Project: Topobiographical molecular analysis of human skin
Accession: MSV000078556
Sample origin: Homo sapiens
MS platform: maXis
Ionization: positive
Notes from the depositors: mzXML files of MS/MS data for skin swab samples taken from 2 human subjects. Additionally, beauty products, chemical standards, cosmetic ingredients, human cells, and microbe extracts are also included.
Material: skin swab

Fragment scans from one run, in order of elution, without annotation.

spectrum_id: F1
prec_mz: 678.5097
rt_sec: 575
mz: [283.2612, 309.2763, 337.1036, 338.1054, 365.1340, 366.1389, 676.6065, 678.5052]
intensity: [833, 412, 4177, 1422, 10000, 2123, 534, 750]

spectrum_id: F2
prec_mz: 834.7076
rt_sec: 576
mz: [121.1029, 269.7260, 307.2623, 309.2771, 310.2795, 311.2776, 366.1428, 519.2925, 655.5170, 757.9103, 826.6422, 831.6000, 832.6929, 834.7006]
intensity: [711, 592, 687, 9619, 3081, 995, 948, 711, 592, 711, 735, 735, 1919, 10000]

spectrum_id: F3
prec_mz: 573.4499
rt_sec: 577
mz: [99.0752, 121.1008, 151.0737, 192.1145, 193.1244, 259.0894, 261.1452, 283.2635, 320.6888, 337.0994, 338.0974, 365.1381, 571.4477, 573.4484]
intensity: [424, 477, 724, 442, 442, 459, 601, 724, 442, 1431, 583, 565, 565, 10000]

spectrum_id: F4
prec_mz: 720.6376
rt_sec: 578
mz: [269.7263, 272.2707, 283.2615, 284.2657, 301.7237, 307.2655, 381.1083, 521.3959, 587.4623, 685.5742, 705.5553, 717.5438, 718.6205, 720.6299]
intensity: [767, 714, 10000, 3306, 741, 2249, 926, 952, 793, 952, 767, 1641, 1403, 8887]

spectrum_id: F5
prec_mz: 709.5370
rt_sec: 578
mz: [309.2762, 310.2802, 365.1354, 366.1372, 367.1393, 709.5364]
intensity: [2964, 712, 10000, 2812, 459, 2174]

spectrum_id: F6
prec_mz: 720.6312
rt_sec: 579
mz: [105.0316, 175.1302, 233.1707, 270.2228, 283.2607, 284.2634, 307.2614, 309.2818, 702.5886, 703.6232, 717.5117, 717.5547, 718.6034, 720.6352]
intensity: [916, 944, 1186, 1321, 9004, 2399, 1995, 889, 889, 1186, 1240, 1617, 1725, 10000]

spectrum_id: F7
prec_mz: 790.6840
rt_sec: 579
mz: [119.1007, 123.1198, 130.0965, 151.1142, 157.0933, 284.2475, 308.1568, 309.2774, 310.2808, 365.1374, 787.5685, 788.5738, 788.6528, 790.6736]
intensity: [1152, 947, 1029, 988, 947, 1029, 988, 10000, 2346, 1564, 1893, 1564, 2346, 9961]

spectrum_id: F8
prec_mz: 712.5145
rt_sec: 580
mz: [105.0316, 177.0885, 309.2759, 310.2788, 353.3026, 365.1329, 366.1367, 367.1347, 427.8123, 706.5190, 709.5328, 710.0334, 710.5363, 712.5125]
intensity: [659, 561, 10000, 2328, 519, 1262, 2440, 1683, 547, 505, 4922, 4712, 2595, 3984]

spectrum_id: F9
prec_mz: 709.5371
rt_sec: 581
mz: [309.2776, 365.1344, 366.1372, 709.5334]
intensity: [1736, 10000, 2910, 1924]

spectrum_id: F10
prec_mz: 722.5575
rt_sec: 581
mz: [173.1512, 283.2614, 284.2650, 308.2677, 309.2683, 337.1038, 381.1082, 382.1144, 708.1532, 719.6330, 720.2047, 720.5278, 720.6315, 722.5483]
intensity: [1652, 10000, 1564, 897, 562, 633, 598, 510, 510, 1002, 668, 1072, 6382, 3479]

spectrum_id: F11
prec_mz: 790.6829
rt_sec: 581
mz: [227.2011, 273.1949, 287.1877, 307.2578, 309.2780, 310.2833, 337.0993, 461.2833, 465.3732, 633.4311, 773.5452, 788.5770, 788.6581, 790.6745]
intensity: [801, 801, 801, 1122, 6348, 1475, 1282, 1282, 801, 801, 833, 1089, 1635, 10000]

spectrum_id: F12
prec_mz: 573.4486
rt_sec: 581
mz: [95.0831, 112.8492, 175.1327, 233.1643, 255.2317, 269.2429, 275.1602, 283.2614, 293.1754, 309.2883, 315.2361, 345.7473, 366.1417, 573.4468]
intensity: [755, 665, 755, 755, 665, 1088, 695, 755, 665, 695, 755, 786, 1299, 10000]

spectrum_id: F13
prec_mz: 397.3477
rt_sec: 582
mz: [109.1004, 119.0832, 133.0782, 135.0799, 135.1169, 177.0909, 177.1115, 195.1206, 199.0718, 377.3148, 378.3275, 388.7985, 395.3627, 397.3440]
intensity: [667, 692, 568, 543, 593, 864, 839, 667, 568, 889, 938, 568, 3037, 10000]

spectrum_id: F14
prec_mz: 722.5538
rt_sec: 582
mz: [99.0415, 115.1114, 117.0889, 173.1507, 283.2619, 284.2645, 307.2658, 714.0319, 714.5366, 719.6161, 720.2086, 720.5414, 720.6330, 722.5498]
intensity: [566, 581, 864, 1788, 8569, 2905, 760, 581, 611, 1028, 730, 1505, 4307, 10000]

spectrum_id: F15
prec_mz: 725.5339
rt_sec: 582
mz: [173.1533, 283.2597, 284.2647, 337.1033, 381.1134, 714.0206, 714.5294, 721.3198, 721.6394, 722.3240, 722.5506, 723.0525, 723.5554, 725.5312]
intensity: [2573, 1504, 1287, 1214, 1105, 1522, 1395, 1685, 1431, 1740, 10000, 6143, 4475, 6411]

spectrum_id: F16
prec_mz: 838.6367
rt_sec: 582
mz: [117.0890, 173.1547, 175.1300, 227.1971, 231.1936, 273.1784, 309.2756, 310.2812, 311.2797, 662.6082, 834.6957, 835.7021, 836.7000, 838.6321]
intensity: [2161, 1610, 1483, 2457, 1313, 1653, 7456, 3433, 1526, 2585, 5000, 4321, 4026, 10000]

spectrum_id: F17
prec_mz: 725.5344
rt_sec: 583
mz: [115.1094, 117.0885, 173.1514, 231.1943, 233.1777, 337.0990, 721.6342, 722.0380, 722.3216, 722.5507, 723.0534, 723.3068, 723.5551, 725.5300]
intensity: [830, 802, 2068, 1125, 1238, 956, 1125, 830, 1069, 9847, 10000, 830, 7033, 9031]

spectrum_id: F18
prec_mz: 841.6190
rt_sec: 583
mz: [117.0882, 173.1517, 227.1949, 279.0872, 337.1054, 365.1384, 546.4357, 663.6094, 680.6263, 838.6310, 838.7142, 839.1413, 839.6364, 841.6164]
intensity: [2327, 5062, 2450, 1714, 1510, 2041, 1265, 1306, 1878, 8859, 1429, 10000, 6489, 7878]

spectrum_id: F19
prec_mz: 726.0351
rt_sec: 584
mz: [115.1112, 117.0894, 173.1525, 231.1929, 284.2653, 714.0446, 714.5373, 716.5172, 722.3126, 722.5506, 723.0551, 723.5541, 724.0507, 726.0355]
intensity: [1015, 878, 1197, 604, 718, 1071, 844, 661, 581, 5279, 10000, 7889, 2782, 8746]

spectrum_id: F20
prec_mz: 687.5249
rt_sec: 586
mz: [255.2333, 265.2422, 283.2623, 300.2899, 309.2781, 310.2774, 311.2876, 411.3575, 683.5421, 684.5676, 685.4958, 685.5499, 685.9944, 687.5188]
intensity: [826, 781, 1875, 692, 10000, 2722, 759, 781, 692, 1138, 1964, 692, 1116, 8569]

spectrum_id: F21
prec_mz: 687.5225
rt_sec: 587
mz: [255.2371, 283.2641, 307.2614, 309.2777, 310.2806, 311.2889, 343.2191, 365.1460, 401.2336, 599.4617, 684.4352, 684.5558, 685.5002, 687.5190]
intensity: [734, 671, 964, 10000, 2600, 776, 985, 713, 755, 859, 755, 776, 1216, 7651]

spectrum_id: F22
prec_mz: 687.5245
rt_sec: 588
mz: [117.0905, 135.1170, 247.2384, 297.2728, 307.2641, 309.2772, 310.2820, 311.2893, 365.1333, 401.2296, 685.3806, 685.4958, 686.0154, 687.5179]
intensity: [584, 516, 530, 448, 503, 10000, 2744, 557, 625, 734, 489, 1290, 462, 6074]

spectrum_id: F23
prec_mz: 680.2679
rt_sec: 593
mz: [337.1029, 338.1042, 365.1339, 366.1371]
intensity: [5508, 1478, 10000, 2527]

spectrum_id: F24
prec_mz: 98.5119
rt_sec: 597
mz: [90.0062]
intensity: [10000]

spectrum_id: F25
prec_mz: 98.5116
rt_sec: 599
mz: [89.5065, 90.0034, 90.5069, 98.5104]
intensity: [3894, 856, 738, 10000]

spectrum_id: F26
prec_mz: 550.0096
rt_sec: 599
mz: [115.9592, 431.9462, 508.9865, 525.9959, 526.9913, 527.4916, 527.9849, 529.4948, 537.5000, 537.9960, 538.4971, 539.0027, 539.4968, 550.0128]
intensity: [3557, 1010, 1707, 1298, 10000, 3894, 1779, 1178, 1635, 1755, 7041, 1971, 1803, 1250]

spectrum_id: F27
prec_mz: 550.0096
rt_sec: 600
mz: [115.9577, 133.9676, 526.5035, 526.9940, 527.4918, 527.9924, 529.4988, 536.9917, 537.4980, 538.4999, 539.0013, 539.5004, 540.4999, 550.0093]
intensity: [3047, 1183, 1021, 9141, 3354, 1556, 972, 1167, 1345, 10000, 3469, 1296, 1118, 1604]
